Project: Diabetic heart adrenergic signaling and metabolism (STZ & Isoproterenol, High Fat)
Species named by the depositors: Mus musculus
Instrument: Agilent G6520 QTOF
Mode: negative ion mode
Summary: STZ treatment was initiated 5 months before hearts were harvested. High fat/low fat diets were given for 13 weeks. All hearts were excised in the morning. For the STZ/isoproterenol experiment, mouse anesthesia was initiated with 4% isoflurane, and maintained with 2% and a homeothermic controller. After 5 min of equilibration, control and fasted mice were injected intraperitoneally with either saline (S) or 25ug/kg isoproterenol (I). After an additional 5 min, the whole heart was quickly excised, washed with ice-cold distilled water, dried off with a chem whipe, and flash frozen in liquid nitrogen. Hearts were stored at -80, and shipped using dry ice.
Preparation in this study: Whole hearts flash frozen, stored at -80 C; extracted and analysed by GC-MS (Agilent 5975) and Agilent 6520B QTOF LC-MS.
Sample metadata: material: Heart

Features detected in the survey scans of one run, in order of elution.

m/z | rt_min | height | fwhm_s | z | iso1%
212.083 | 30.94 | 7.6e2 | 54 | - | -
603.961 | 30.99 | 8.4e2 | 167 | - | -
433.288 | 30.99 | 7.4e2 | 21 | - | -
161.844 | 31.00 | 1.1e3 | 50 | - | -
265.152 | 31.00 | 1.0e3 | 5 | - | -
330.975 | 31.00 | 8.5e2 | 17 | - | -
188.941 | 31.00 | 7.5e2 | 47 | - | -
444.137 | 31.02 | 6.8e2 | 24 | - | -
193.055 | 31.04 | 7.2e2 | 10 | - | -
302.930 | 31.05 | 6.9e2 | 16 | - | -
265.149 | 31.07 | 1.2e3 | 18 | - | -
180.992 | 31.07 | 7.6e2 | 36 | - | -
120.040 | 31.07 | 7.5e2 | 16 | - | -
367.245 | 31.10 | 1.6e3 | 70 | - | -
332.919 | 31.10 | 7.2e2 | 9 | - | -
293.180 | 31.10 | 6.8e2 | 17 | - | -
157.124 | 31.12 | 7.3e2 | 22 | - | -
249.039 | 31.14 | 1.4e3 | 93 | - | -
316.878 | 31.14 | 8.2e2 | 10 | - | -
407.276 | 31.15 | 7.3e2 | 16 | - | -
132.870 | 31.17 | 7.4e2 | 27 | - | -
287.914 | 31.19 | 7.7e2 | 26 | - | -
691.978 | 31.20 | 1.2e3 | 378 | - | -
261.126 | 31.22 | 7.0e2 | 24 | - | -
345.094 | 31.24 | 8.2e2 | 13 | - | -
209.068 | 31.25 | 8.5e2 | 21 | - | -
318.150 | 31.25 | 7.9e2 | 39 | - | -
380.902 | 31.25 | 6.9e2 | 17 | - | -
193.057 | 31.29 | 9.7e2 | 49 | - | -
515.283 | 31.29 | 8.1e2 | 45 | - | -
276.935 | 31.29 | 7.5e2 | 26 | - | -
248.975 | 31.30 | 1.5e3 | 30 | - | -
487.281 | 31.30 | 7.8e2 | 19 | - | -
519.113 | 31.32 | 9.6e2 | 172 | - | -
120.038 | 31.32 | 9.5e2 | 16 | - | -
214.916 | 31.35 | 1.0e3 | 48 | - | -
212.085 | 31.35 | 7.7e2 | 9 | - | -
433.293 | 31.35 | 7.6e2 | 35 | - | -
466.129 | 31.35 | 7.0e2 | 14 | - | -
314.907 | 31.37 | 9.6e2 | 27 | - | -
